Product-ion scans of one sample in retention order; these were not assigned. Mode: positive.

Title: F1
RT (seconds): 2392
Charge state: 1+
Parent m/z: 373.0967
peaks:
[357.192]=100,
[187.129]=59,
[227.176]=17,
[343.249]=9,
[355.348]=9,
[265.022]=9,
[151.847]=9,
[313.235]=9,
[284.347]=7,
[245.127]=7,
[314.795]=6,
[330.081]=5,
[249.001]=5

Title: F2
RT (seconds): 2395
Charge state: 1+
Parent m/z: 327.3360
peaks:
[98.984]=100,
[233.035]=35,
[153.070]=18,
[251.047]=12,
[174.992]=10,
[229.102]=9,
[164.920]=8,
[137.025]=6,
[109.101]=5,
[215.071]=5,
[184.889]=4

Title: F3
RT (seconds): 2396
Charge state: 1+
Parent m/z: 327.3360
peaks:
[250.922]=100,
[281.216]=33,
[309.363]=17,
[177.104]=8,
[267.120]=7,
[253.162]=6,
[291.085]=6,
[175.042]=6,
[282.236]=5,
[198.094]=4

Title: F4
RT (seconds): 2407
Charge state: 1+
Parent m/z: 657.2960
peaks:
[640.321]=100,
[622.254]=76,
[292.158]=28,
[639.396]=18,
[274.098]=14,
[559.664]=8,
[597.519]=6,
[599.442]=5,
[323.109]=5,
[204.121]=5,
[541.451]=5,
[454.244]=4,
[622.998]=4,
[341.306]=4

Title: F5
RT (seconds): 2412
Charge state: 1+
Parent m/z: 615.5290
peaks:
[598.609]=100,
[570.540]=88,
[557.428]=88,
[597.358]=86,
[555.401]=73,
[357.135]=68,
[255.150]=48,
[358.302]=42,
[539.526]=41,
[530.036]=29,
[279.304]=29,
[229.063]=25,
[579.463]=24,
[356.047]=23,
[476.674]=23,
[552.682]=23,
[527.107]=20,
[374.142]=20,
[269.031]=19,
[275.079]=18,
[359.084]=18,
[345.151]=17

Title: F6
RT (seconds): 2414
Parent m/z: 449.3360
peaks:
[431.511]=100,
[393.218]=53,
[404.140]=46,
[432.393]=25,
[413.461]=23,
[389.297]=16,
[386.225]=14,
[335.362]=11,
[171.202]=9,
[397.245]=9,
[237.006]=9,
[168.213]=9,
[243.074]=8,
[331.382]=8,
[405.269]=7,
[391.143]=7,
[357.149]=7,
[283.290]=7,
[219.193]=6,
[364.206]=6,
[151.089]=6,
[344.359]=6

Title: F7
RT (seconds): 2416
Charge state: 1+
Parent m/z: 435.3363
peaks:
[322.881]=100,
[324.949]=43,
[320.911]=39,
[417.308]=15,
[210.969]=14,
[323.973]=8,
[375.330]=7,
[418.437]=6,
[208.972]=6,
[212.951]=6,
[322.116]=6,
[277.249]=5,
[128.110]=4

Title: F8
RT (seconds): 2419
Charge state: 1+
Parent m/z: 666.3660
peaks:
[621.309]=100,
[509.185]=40,
[565.246]=11,
[335.176]=10,
[279.114]=9,
[453.122]=8,
[271.205]=8,
[433.153]=5,
[223.052]=4

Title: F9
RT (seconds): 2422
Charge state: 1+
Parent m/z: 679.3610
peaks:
[662.403]=100,
[661.150]=48,
[515.148]=39,
[618.688]=32,
[615.565]=23,
[612.001]=22,
[621.463]=17,
[633.367]=16,
[375.309]=15,
[447.361]=15,
[551.423]=14,
[547.823]=14,
[623.369]=13,
[635.979]=13,
[479.317]=13,
[563.484]=12,
[573.534]=12,
[529.446]=11,
[611.027]=11,
[599.823]=11,
[399.473]=11,
[648.543]=10

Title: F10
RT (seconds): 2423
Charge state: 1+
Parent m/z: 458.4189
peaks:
[458.424]=100,
[325.314]=84,
[174.084]=27,
[440.386]=8,
[156.106]=3

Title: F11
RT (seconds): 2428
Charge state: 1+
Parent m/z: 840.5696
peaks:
[655.729]=100,
[633.722]=33,
[753.746]=33,
[742.650]=29,
[822.750]=19,
[509.331]=16,
[755.399]=13,
[208.005]=12,
[622.467]=9,
[798.683]=9,
[556.765]=7,
[738.662]=7,
[780.254]=7,
[681.534]=6,
[699.627]=6,
[604.466]=6,
[796.656]=5,
[669.379]=5,
[673.719]=4,
[184.133]=4,
[816.894]=4

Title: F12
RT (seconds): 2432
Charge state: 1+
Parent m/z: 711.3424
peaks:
[694.326]=100,
[613.549]=17,
[693.560]=15,
[694.956]=9,
[591.615]=8,
[264.150]=7,
[667.338]=6,
[337.352]=5,
[531.719]=5,
[650.555]=5,
[536.685]=4,
[651.274]=4

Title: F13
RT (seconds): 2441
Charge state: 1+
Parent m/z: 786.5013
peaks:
[768.605]=100,
[568.335]=31,
[645.604]=31,
[743.639]=30,
[350.125]=20,
[184.119]=14,
[725.631]=14,
[601.630]=11,
[663.469]=10,
[730.673]=9,
[727.953]=8,
[509.283]=7,
[688.516]=7,
[726.479]=7,
[401.429]=6,
[742.422]=6,
[480.371]=5,
[506.601]=5,
[685.277]=5,
[680.330]=5,
[707.673]=5,
[560.358]=5

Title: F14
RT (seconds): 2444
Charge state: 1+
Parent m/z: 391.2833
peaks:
[149.041]=100,
[373.297]=76,
[279.102]=42,
[166.974]=34,
[113.009]=21,
[261.159]=20,
[294.369]=15,
[372.323]=13,
[220.982]=13,
[298.165]=12,
[321.250]=11,
[147.106]=11,
[305.672]=10,
[363.431]=9,
[320.227]=9,
[292.187]=9,
[327.222]=9,
[243.270]=9,
[214.809]=8,
[225.937]=8,
[309.017]=8,
[307.309]=7

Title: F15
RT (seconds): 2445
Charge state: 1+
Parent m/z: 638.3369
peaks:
[582.245]=100,
[526.181]=33,
[581.240]=17,
[525.178]=13,
[394.087]=11,
[393.085]=10,
[470.121]=10,
[247.924]=9,
[625.203]=7,
[276.040]=7,
[196.144]=7,
[158.945]=6,
[569.662]=6,
[204.256]=6,
[90.953]=6,
[209.038]=5

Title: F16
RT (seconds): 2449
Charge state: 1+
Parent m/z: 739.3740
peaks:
[721.425]=100,
[694.517]=95,
[597.647]=75,
[375.335]=72,
[641.705]=71,
[695.619]=62,
[680.193]=41,
[364.337]=35,
[598.487]=34,
[679.043]=27,
[640.877]=26,
[283.134]=25,
[457.190]=23,
[637.569]=23,
[619.796]=22,
[682.416]=22,
[482.391]=21,
[603.086]=19,
[665.408]=18,
[521.735]=17,
[458.554]=17,
[341.234]=17

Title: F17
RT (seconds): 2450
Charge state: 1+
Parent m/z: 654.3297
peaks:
[637.457]=100,
[326.291]=58,
[569.203]=58,
[597.233]=53,
[370.342]=50,
[567.186]=46,
[407.470]=43,
[471.289]=42,
[518.126]=38,
[636.313]=37,
[178.220]=33,
[253.268]=31,
[527.221]=30,
[618.809]=30,
[448.245]=28,
[538.340]=28,
[576.302]=25,
[549.278]=25,
[283.229]=24,
[255.189]=24,
[298.266]=21,
[233.036]=20

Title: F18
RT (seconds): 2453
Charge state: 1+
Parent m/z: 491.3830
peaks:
[446.382]=100,
[473.339]=53,
[474.461]=13,
[406.377]=10,
[403.464]=8,
[428.418]=7,
[351.725]=7,
[372.200]=6,
[323.202]=5,
[455.423]=5,
[329.185]=5,
[432.332]=4,
[482.733]=4,
[217.108]=4,
[431.369]=4,
[165.061]=4

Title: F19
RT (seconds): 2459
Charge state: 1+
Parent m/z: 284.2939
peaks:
[266.279]=100,
[248.255]=60,
[267.261]=27,
[249.233]=12

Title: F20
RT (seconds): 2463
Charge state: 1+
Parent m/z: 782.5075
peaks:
[219.174]=100,
[260.164]=44,
[184.073]=19,
[303.170]=17,
[346.175]=14

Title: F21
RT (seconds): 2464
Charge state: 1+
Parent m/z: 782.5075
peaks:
[564.372]=100,
[260.101]=34,
[346.161]=29,
[723.573]=7,
[303.152]=7,
[219.217]=6

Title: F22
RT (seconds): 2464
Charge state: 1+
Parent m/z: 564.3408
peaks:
[219.174]=100,
[260.164]=33,
[346.175]=27

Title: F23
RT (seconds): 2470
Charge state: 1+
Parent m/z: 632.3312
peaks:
[576.319]=100,
[447.402]=60,
[614.244]=55,
[519.948]=52,
[163.008]=52,
[523.177]=28,
[590.440]=27,
[482.711]=22,
[548.206]=22,
[605.031]=20,
[547.169]=20,
[588.562]=19,
[569.795]=17,
[397.345]=16,
[604.355]=13,
[353.870]=12,
[285.208]=12,
[618.109]=11,
[574.985]=11,
[342.390]=11,
[250.174]=10,
[615.180]=9

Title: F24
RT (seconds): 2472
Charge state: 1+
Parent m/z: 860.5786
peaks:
[675.651]=100,
[773.604]=40,
[653.757]=20,
[673.657]=19,
[762.441]=17,
[722.636]=14,
[674.705]=11,
[774.516]=10,
[843.623]=9,
[842.632]=8,
[724.739]=8,
[642.497]=7,
[207.971]=7,
[503.223]=5,
[824.498]=5,
[575.697]=5,
[817.397]=4

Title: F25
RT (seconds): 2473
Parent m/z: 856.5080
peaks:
[671.576]=100,
[769.506]=33,
[856.518]=31,
[758.600]=7,
[572.442]=5,
[839.520]=5,
[838.713]=4

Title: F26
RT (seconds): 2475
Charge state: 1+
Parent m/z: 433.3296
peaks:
[275.094]=100,
[289.157]=91,
[141.053]=57,
[127.057]=49,
[320.964]=30,
[85.114]=21,
[322.978]=20,
[307.220]=17,
[293.158]=14,
[99.135]=10,
[149.031]=7,
[416.407]=6

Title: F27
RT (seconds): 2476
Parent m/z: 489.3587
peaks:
[472.355]=100,
[471.417]=64,
[350.344]=33,
[406.324]=26,
[473.331]=13,
[388.303]=8,
[207.995]=6,
[205.988]=4

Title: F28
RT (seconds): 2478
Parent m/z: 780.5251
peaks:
[720.554]=100,
[639.669]=99,
[682.791]=59,
[722.991]=56,
[762.618]=55,
[184.003]=36,
[692.459]=28,
[311.269]=25,
[640.691]=23,
[749.656]=22,
[551.524]=22,
[721.334]=18,
[271.174]=16,
[693.606]=16,
[545.087]=16,
[771.210]=15,
[601.040]=15,
[595.203]=14,
[343.061]=13,
[302.998]=12,
[498.593]=12,
[672.189]=11

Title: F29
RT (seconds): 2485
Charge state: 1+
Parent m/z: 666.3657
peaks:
[621.309]=100,
[509.184]=38,
[565.246]=13,
[335.176]=11,
[279.114]=10,
[453.121]=8,
[271.205]=7,
[433.153]=5

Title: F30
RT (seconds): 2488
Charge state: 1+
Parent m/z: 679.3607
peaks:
[340.048]=100,
[661.164]=52,
[662.541]=40,
[321.398]=37,
[594.373]=32,
[525.074]=29,
[469.255]=26,
[341.161]=26,
[543.193]=25,
[591.431]=21,
[656.634]=21,
[476.494]=19,
[483.404]=18,
[621.587]=17,
[494.738]=16,
[539.221]=16,
[395.418]=15,
[463.537]=14,
[566.485]=14,
[567.318]=14,
[616.341]=14,
[581.234]=13

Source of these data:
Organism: Mus musculus
Mass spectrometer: LTQ Orbitrap Velos
Method: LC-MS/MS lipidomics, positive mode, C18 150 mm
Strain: C57BL/6J
Extract: MPLEx chloroform/methanol, lipid phase
Material: brain cortex
Treatment: mock (PBS)
Time: 1 days
Title: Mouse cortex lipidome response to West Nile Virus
